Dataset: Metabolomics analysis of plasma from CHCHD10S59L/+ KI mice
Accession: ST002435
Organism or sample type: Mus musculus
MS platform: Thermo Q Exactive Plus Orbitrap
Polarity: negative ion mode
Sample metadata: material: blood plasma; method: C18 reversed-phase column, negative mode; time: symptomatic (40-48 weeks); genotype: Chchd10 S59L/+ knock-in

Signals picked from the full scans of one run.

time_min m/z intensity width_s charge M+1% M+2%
1.22 343.995 1.6e8 21 1 11 2
1.22 152.001 1.1e7 7 1 4 4
1.22 688.998 5.0e6 6 1 28 8
1.22 578.081 1.6e6 18 1 34 -
1.22 243.968 3.9e6 3 - - -
1.22 99.924 2.1e6 3 - - -
1.25 89.023 1.8e8 4 1 3 -
1.25 444.094 8.0e6 5 1 14 -
1.25 389.015 1.7e6 12 - - -
1.25 634.091 1.4e6 13 - - -
1.25 636.086 2.0e7 14 1 27 8
1.25 187.041 2.2e6 4 - - -
1.25 340.000 1.5e6 19 - - -
1.25 386.034 1.4e6 5 - - -
1.25 96.959 1.4e6 13 - - -
1.25 477.077 1.1e6 9 - - -
1.25 343.004 1.1e6 20 - - -
1.25 621.131 1.1e6 17 1 24 -
1.25 605.157 2.5e6 15 - - -
1.25 639.095 2.0e6 14 - - -
1.26 221.012 1.4e6 3 - - -
1.26 188.949 1.1e6 5 - - -
1.27 290.952 1.4e6 4 - - -
1.28 110.974 1.9e6 6 - - -
1.28 393.013 1.1e6 8 - - -
1.28 103.919 1.3e6 19 - - -
1.29 403.067 2.4e6 6 1 15 -
1.29 273.073 2.7e6 10 - - -
1.30 585.180 1.2e6 10 - - -
1.31 291.084 1.0e9 11 1 11 2
1.31 116.920 1.6e6 10 - - -
1.32 391.009 3.0e7 14 1 20 -
1.32 583.175 2.5e7 10 1 23 -
1.32 389.051 2.9e6 14 - - -
1.32 247.094 2.9e6 10 1 16 -
1.32 294.092 1.8e6 10 - - -
1.35 99.924 1.1e6 4 - - -
1.36 132.922 2.2e6 10 - - -
1.37 115.920 1.3e7 23 - - -
1.38 116.920 1.7e6 12 - - -
1.39 144.922 1.6e6 14 - - -
1.41 87.007 1.9e6 4 - - -
1.43 191.019 5.7e7 6 1 6 -
1.43 638.148 3.8e6 4 1 22 7
1.43 111.008 5.2e6 6 1 8 -
1.45 87.007 1.6e6 3 - - -
1.46 346.056 5.9e6 6 1 13 3
1.46 180.066 3.1e6 4 1 11 -
1.46 347.004 1.8e6 19 1 11 -
1.47 313.066 1.7e6 12 - - -
1.48 144.923 1.5e6 11 - - -
1.52 352.997 9.4e6 6 1 10 56
1.53 356.993 3.6e6 6 - - -
1.56 166.017 2.6e6 8 1 6 5
1.56 170.832 2.2e6 21 - - -
1.56 168.835 1.5e6 20 - - -
1.57 285.990 2.9e6 29 - - -
1.60 353.011 2.0e6 16 1 13 -
1.62 115.003 1.5e6 5 - - -
1.63 151.025 1.3e6 4 1 7 -
1.63 128.034 1.2e7 5 1 5 -
1.64 369.006 8.9e6 24 1 14 2
1.65 323.029 2.2e6 9 1 11 -
1.66 117.018 1.1e7 4 1 5 1
1.69 197.808 3.1e6 13 1 3 45
1.70 195.810 2.2e6 13 1 3 -
1.74 205.839 1.2e6 13 - - -
1.76 207.836 1.1e6 12 - - -
1.81 235.926 4.4e6 410 1 4 -
1.82 178.017 1.1e6 7 - - -
1.84 362.051 1.2e6 7 1 12 -
1.86 243.062 2.0e6 5 1 9 -
1.87 207.931 3.3e6 370 - - -
1.91 247.963 2.9e6 5 - - -
1.92 227.905 2.5e6 5 1 3 67
1.92 103.039 8.9e6 4 1 4 -
2.01 611.145 3.1e6 5 1 26 10
2.06 103.039 4.1e6 5 1 4 1
2.06 247.963 1.4e6 4 - - -
2.20 347.040 5.4e6 8 1 11 -
2.23 68.994 1.3e6 17 - - -
2.32 103.039 4.2e6 9 1 4 1
2.61 241.883 1.8e6 58 - - -
2.65 96.959 3.0e7 59 1 0 5
3.37 164.071 5.7e6 5 1 9 -
4.45 144.066 1.1e6 7 1 8 -
5.26 203.082 1.2e7 4 1 11 1
5.27 271.071 1.8e6 4 1 12 1
5.33 194.046 1.5e6 3 1 10 -
5.42 117.055 3.7e6 9 1 7 -
5.63 158.081 1.2e6 3 1 8 -
5.66 218.103 3.3e6 3 1 9 1
5.77 202.108 1.4e6 3 1 10 -
5.81 144.066 2.2e6 5 - - -
5.90 115.039 1.3e6 11 - - -
5.92 200.092 1.1e6 3 1 10 -
5.95 137.023 1.2e6 4 1 8 -
6.00 287.017 1.9e6 3 1 9 7
6.03 181.050 3.7e6 4 - - -
6.19 208.061 1.4e6 3 1 11 -
6.32 145.050 5.9e6 62 - - -
6.58 158.081 2.1e6 4 1 8 -
6.60 174.022 1.2e6 6 1 7 5
6.78 138.055 6.9e6 3 1 8 -
6.90 121.028 3.2e6 4 1 8 1
7.05 188.986 5.7e6 10 1 6 4
7.11 178.050 2.9e7 4 1 9 -
7.11 246.039 2.4e6 4 1 13 -
7.11 134.060 1.7e6 4 1 9 -
7.14 200.092 2.6e6 9 1 10 -
7.31 172.097 1.9e7 3 1 9 1
7.31 240.085 1.4e6 3 1 10 -
7.48 230.997 1.3e6 6 - - -
7.64 172.040 4.4e6 3 1 11 -
7.65 159.065 3.5e6 27 - - -
7.77 192.066 3.9e6 4 1 10 -
7.87 412.175 1.1e6 3 1 19 -
7.89 158.081 2.3e6 4 1 8 -
7.91 174.986 1.1e6 9 - - -
7.93 172.991 2.5e7 9 1 7 1
7.93 226.108 2.0e6 3 1 12 -
8.01 131.070 1.9e6 14 1 7 -
8.06 287.162 1.1e6 3 1 17 -
8.09 280.144 1.7e6 6 1 12 34
8.09 290.173 9.4e6 5 1 12 1
8.09 276.157 2.1e6 5 1 12 -
8.10 444.201 1.1e6 3 1 21 -
8.12 158.081 4.3e6 4 1 7 -
8.12 221.947 2.0e6 153 - - -
8.16 212.002 1.4e7 10 - - -
8.18 213.005 1.2e6 9 - - -
8.29 293.118 8.2e6 4 1 11 4
8.36 241.120 3.1e6 3 1 11 -
8.40 129.055 1.3e6 6 1 7 -
8.51 215.002 1.1e6 5 1 9 6
8.52 192.066 4.0e6 4 1 10 -
8.53 208.061 1.4e6 3 1 11 -
8.55 172.097 3.5e6 4 1 9 -
8.55 426.191 1.1e6 3 1 17 4
8.59 174.955 5.6e6 139 - - -
8.63 231.077 2.2e6 3 1 20 -
8.63 142.123 2.0e6 3 1 7 -
8.64 286.039 1.8e7 3 1 12 3
8.64 115.920 1.4e7 121 - - -
8.64 222.090 4.4e6 3 1 10 29
8.64 244.072 3.0e6 5 1 15 34
8.64 457.188 1.8e6 3 - - -
8.64 456.158 1.6e6 3 1 22 -
8.64 204.066 1.5e6 5 - - -
8.64 134.894 1.5e6 3 - - -
8.64 305.013 1.3e6 3 1 14 34
8.64 186.113 9.3e8 3 1 10 -
8.64 254.101 3.6e7 5 1 11 -
8.64 395.217 1.8e7 3 1 20 3
8.64 125.096 1.2e7 3 1 9 -
8.64 373.235 1.1e7 3 1 20 3
8.64 463.205 3.4e6 4 - - -
8.64 208.095 2.7e6 5 1 11 -
8.64 187.110 2.4e6 4 - - -
8.64 99.925 1.5e6 116 - - -
8.64 284.045 1.1e6 2 - - -
8.66 331.037 1.2e6 5 - - -
8.66 89.023 3.3e6 110 - - -
8.66 322.089 2.4e6 6 1 17 -
8.66 377.042 1.1e6 5 - - -
8.67 316.072 1.7e6 6 - - -
8.67 214.108 2.3e6 7 1 14 -
8.70 144.045 4.7e6 3 - - -
8.72 235.926 2.2e6 59 - - -
8.72 207.931 1.2e6 52 - - -
8.74 234.135 1.6e6 4 - - -
8.74 216.124 1.6e6 4 1 11 -
8.74 144.923 1.2e6 8 - - -
8.75 99.925 1.3e6 11 - - -
8.76 221.947 2.2e6 61 - - -
8.76 172.097 1.2e6 4 1 10 -
8.80 426.190 7.1e6 3 1 18 3
8.80 145.050 1.2e6 72 - - -
8.81 164.035 1.1e6 4 1 9 -
8.82 247.119 1.8e6 4 1 9 -
8.82 129.055 7.5e6 6 1 6 1
8.84 226.108 3.1e6 4 1 12 -
8.84 144.923 1.1e6 8 - - -
8.88 456.201 1.9e6 4 1 20 -
8.89 488.227 3.1e6 4 - - -
8.89 263.052 2.3e6 6 - - -
8.90 195.063 1.6e7 6 - - -
8.90 369.154 1.3e6 4 - - -
8.90 173.081 9.8e7 5 1 9 1
8.90 111.080 3.6e6 5 1 8 -
8.91 257.035 1.5e6 7 - - -
8.91 196.067 1.3e6 6 1 10 -
8.92 242.140 1.3e6 3 1 13 -
8.93 172.097 1.4e6 4 - - -
8.95 206.082 1.5e6 4 1 12 -
9.01 226.108 1.1e6 5 1 12 -
9.03 157.086 2.4e6 6 - - -
9.05 210.113 1.9e6 4 1 12 -
9.09 129.055 7.3e6 6 1 6 -
9.09 187.007 2.3e6 6 1 8 4
9.11 171.066 2.6e6 4 1 10 -
9.19 204.066 2.0e6 3 1 12 -
9.22 254.140 1.5e6 3 1 13 -
9.35 241.108 5.1e6 4 1 14 1
9.36 214.145 1.2e6 4 1 11 -
9.37 240.124 3.4e6 3 1 13 -
9.38 246.992 1.4e6 6 1 9 5
9.40 217.108 1.4e6 6 1 12 -
9.42 99.925 1.3e6 42 - - -
9.43 144.923 1.2e6 55 - - -
9.43 189.113 1.6e6 3 1 9 -
9.45 200.129 1.4e7 3 1 10 -
9.45 268.117 1.4e6 3 1 12 -
9.46 254.140 2.2e6 3 1 13 -
9.46 401.230 1.9e6 5 1 20 4
9.46 210.150 1.3e6 3 1 12 -
9.47 297.098 2.3e6 3 1 14 2
9.51 261.135 2.7e6 4 1 14 2
9.51 137.023 1.3e6 6 1 8 -
9.55 238.072 1.5e6 3 1 13 -
9.56 385.235 9.9e6 3 1 21 3
9.57 189.113 1.9e6 3 1 12 -
9.58 243.124 2.0e6 5 1 13 -
9.59 151.039 5.4e6 6 1 10 -
9.59 230.997 8.5e7 6 1 9 5
9.59 298.985 1.9e6 6 1 12 6
9.63 373.235 1.3e6 3 1 21 4
9.64 242.944 1.2e6 44 - - -
9.66 486.212 1.5e6 3 1 21 5
9.68 371.219 5.7e6 3 1 20 3
9.69 228.124 1.7e6 6 - - -
9.69 231.124 1.6e6 4 1 12 -
9.70 209.079 4.0e7 5 1 10 1
9.70 224.129 1.2e7 4 1 13 -
9.70 397.185 7.5e6 3 1 20 3
9.70 419.167 5.2e6 3 1 20 5
9.70 413.150 1.6e6 3 1 22 -
9.70 457.165 1.6e6 4 1 26 5
9.70 361.191 1.4e6 3 1 19 27
9.70 187.097 2.9e8 4 1 10 1
9.70 125.096 9.7e6 4 1 8 -
9.70 441.149 1.7e6 3 1 20 -
9.70 435.131 1.1e6 3 1 23 -
9.71 271.050 2.6e6 5 1 14 -
9.71 277.067 4.5e6 6 1 13 2
9.72 261.008 1.2e6 5 1 11 -
9.72 345.055 1.1e6 7 1 14 -
9.77 187.007 1.8e7 7 1 7 5
9.79 145.086 1.7e6 10 - - -
9.81 239.090 1.2e6 4 1 13 -
9.81 171.102 1.1e7 4 1 10 -
9.82 153.018 2.8e6 13 1 10 -
9.83 383.219 6.6e6 3 1 21 3
9.83 469.165 2.0e6 3 1 28 5
9.83 212.129 1.8e6 3 1 12 -
9.85 222.080 2.4e6 4 1 9 5
9.86 243.124 3.9e6 4 1 14 1
9.86 341.209 2.9e6 3 1 18 3
9.86 268.156 1.9e6 3 1 15 -
9.91 337.214 1.8e6 3 1 20 3
9.92 240.124 5.8e6 5 1 14 1
9.95 228.160 2.1e6 3 1 14 -
9.96 385.235 2.0e6 8 1 21 -
9.97 212.129 2.4e6 3 1 12 -
10.01 395.256 1.4e6 3 1 20 3
10.06 214.145 3.0e7 3 1 12 1
10.06 282.133 3.3e6 3 1 14 1
10.09 159.102 1.6e6 4 1 10 -
10.12 355.224 7.4e6 3 1 19 2
10.17 360.240 2.0e6 4 - - -
10.21 269.140 2.9e6 4 1 15 -
10.28 273.135 1.2e6 4 - - -
10.29 355.224 2.5e7 4 1 18 3
10.29 345.196 2.6e6 3 1 18 33
10.29 362.120 1.3e6 3 - - -
10.29 226.145 4.5e7 3 1 13 1
10.29 201.113 4.2e7 3 1 11 -
10.29 182.155 1.4e7 3 1 11 1
10.29 294.133 6.6e6 3 1 16 2
10.29 291.083 1.5e6 4 1 16 -
10.29 309.219 1.3e6 3 1 20 -
10.29 223.095 8.6e6 4 1 11 1
10.29 441.171 1.6e6 4 1 29 7
10.32 231.124 1.1e6 8 1 14 -
10.33 371.256 1.9e6 3 1 22 -
10.34 173.118 1.6e6 3 1 9 -
10.35 269.140 2.8e6 4 1 16 -
10.38 225.124 8.3e7 3 1 12 1
10.38 293.113 2.0e7 3 1 12 2
10.38 541.226 1.2e7 3 1 26 5
10.38 361.100 7.7e6 5 1 13 2
10.38 721.353 4.6e6 2 1 36 9
10.38 429.087 2.6e6 3 1 19 4
10.38 423.071 1.3e6 4 - - -
10.38 473.239 1.2e6 3 1 26 -
10.40 428.112 3.5e6 3 1 22 30
10.41 185.118 1.2e6 4 1 10 -
10.46 200.129 1.1e6 3 1 11 -
10.47 187.133 3.1e6 3 1 11 -
10.48 399.251 2.5e6 4 1 23 4
10.51 339.229 1.1e7 3 1 19 2
10.51 407.217 1.5e6 3 1 21 8
10.55 228.160 9.4e6 3 1 13 1
10.55 296.148 1.1e6 4 1 16 -
10.56 421.188 3.2e6 3 1 28 5
10.59 130.943 1.3e7 6 1 1 1
10.59 116.920 3.5e6 140 1 11 11
10.59 283.156 1.9e6 4 1 19 -
10.59 369.240 2.7e8 3 1 21 3
10.59 359.211 1.7e7 3 1 19 31
10.59 323.234 1.2e7 3 1 21 2
10.59 614.332 6.0e6 7 1 30 7
10.59 455.186 6.0e6 4 1 26 5
10.59 99.925 2.5e6 97 - - -
10.59 386.230 2.4e6 3 1 18 -
10.59 437.228 1.6e6 4 1 21 -
10.59 131.943 1.3e6 6 1 9 -
10.59 612.317 1.1e6 8 1 30 -
10.60 68.994 1.1e6 138 - - -
10.63 339.229 2.6e6 3 1 23 -
10.66 374.255 3.5e6 8 1 21 -
10.69 287.151 2.8e6 4 1 16 2
10.71 157.086 1.2e6 4 1 10 -
10.71 169.086 5.5e6 3 1 10 -
10.71 237.075 1.2e6 3 1 11 -
10.72 125.096 1.3e6 3 1 10 -
10.72 372.240 1.1e6 8 1 24 -
10.73 168.989 1.2e7 6 - - -
10.73 212.979 5.3e6 7 1 5 -
10.73 143.070 2.3e6 9 - - -
10.73 173.118 1.2e6 3 1 12 -
10.76 283.156 1.2e6 4 1 18 -
10.77 215.129 5.1e7 3 1 12 1
10.77 237.111 1.0e7 3 1 12 1
10.77 305.099 2.4e6 3 1 14 -
10.84 321.044 5.0e6 9 1 17 5
10.87 199.134 1.7e6 4 1 13 -
10.92 383.256 4.0e6 5 1 21 -
10.92 227.129 2.9e6 4 1 15 -
10.94 391.213 1.8e6 3 1 25 4
10.95 199.145 4.0e6 3 1 12 -
10.95 156.139 1.8e6 3 1 11 -
10.95 297.171 1.7e6 4 1 19 -
10.95 378.152 1.6e6 3 - - -
10.96 242.176 6.5e7 3 1 14 1
10.96 310.164 7.4e6 3 1 15 2
10.99 201.022 6.0e7 9 1 8 5
10.99 265.148 4.4e6 67 - - -
11.00 269.011 2.6e6 8 1 10 4
11.02 211.134 1.5e6 3 1 17 -
11.04 301.166 2.6e6 3 1 18 11
11.05 324.219 3.3e6 6 1 20 -
11.11 223.134 3.7e6 3 1 13 -
11.13 409.272 1.2e6 3 1 23 -
11.15 229.145 1.6e7 3 1 11 1
11.15 251.127 3.2e6 3 1 14 -
11.16 327.218 1.9e6 4 1 20 -
11.17 301.166 2.6e6 3 1 16 -
11.17 329.234 8.3e6 9 1 20 2
11.18 397.221 1.3e6 9 1 22 -
11.18 522.356 1.4e6 3 1 31 6
11.22 397.271 4.7e6 3 1 22 4
11.24 374.245 2.5e6 3 1 23 3
11.24 506.197 1.6e6 4 1 31 8
11.25 420.251 6.7e6 3 1 23 4
11.25 311.187 1.4e6 5 1 20 -
11.29 215.165 4.3e6 3 1 13 -
11.32 239.129 5.4e6 3 1 14 1
11.32 195.139 1.6e6 3 1 13 -
11.32 307.117 1.1e6 3 1 14 -
11.35 315.182 1.4e7 3 1 17 3
11.35 337.164 3.1e6 3 1 17 2
11.37 293.176 8.6e7 3 1 18 2
11.37 361.164 1.3e7 3 1 18 2
11.37 236.105 8.3e6 3 1 15 -
11.37 221.154 4.9e6 3 1 14 -
11.37 429.151 3.5e6 3 1 22 4
11.37 220.146 2.2e6 3 1 13 -
11.37 587.360 1.3e6 2 1 45 10
11.37 497.139 1.1e6 3 1 24 -
11.43 224.165 1.9e6 3 1 16 -
11.44 596.322 4.9e6 5 1 26 6
11.45 594.306 5.0e6 6 1 28 -
11.47 341.245 2.8e6 4 1 19 -
11.47 194.082 4.9e6 3 1 10 -
11.49 243.160 1.7e7 3 1 15 1
11.49 265.143 3.5e6 3 1 16 -
11.50 325.203 1.8e6 4 1 21 3
11.51 329.198 1.1e6 6 - - -
11.55 405.265 2.9e6 3 1 26 3
11.55 68.994 1.4e6 97 - - -
11.56 399.203 1.5e6 5 1 22 -
11.58 453.287 5.1e6 6 1 28 5
11.58 475.269 1.2e6 6 1 31 8
11.60 270.208 2.1e6 3 1 17 -
11.61 356.245 2.0e6 16 1 22 -
11.64 329.198 1.9e6 4 1 18 -
11.65 451.271 1.4e6 3 1 28 -
11.65 425.303 1.3e6 3 1 23 5
11.66 327.218 1.3e6 5 1 19 -
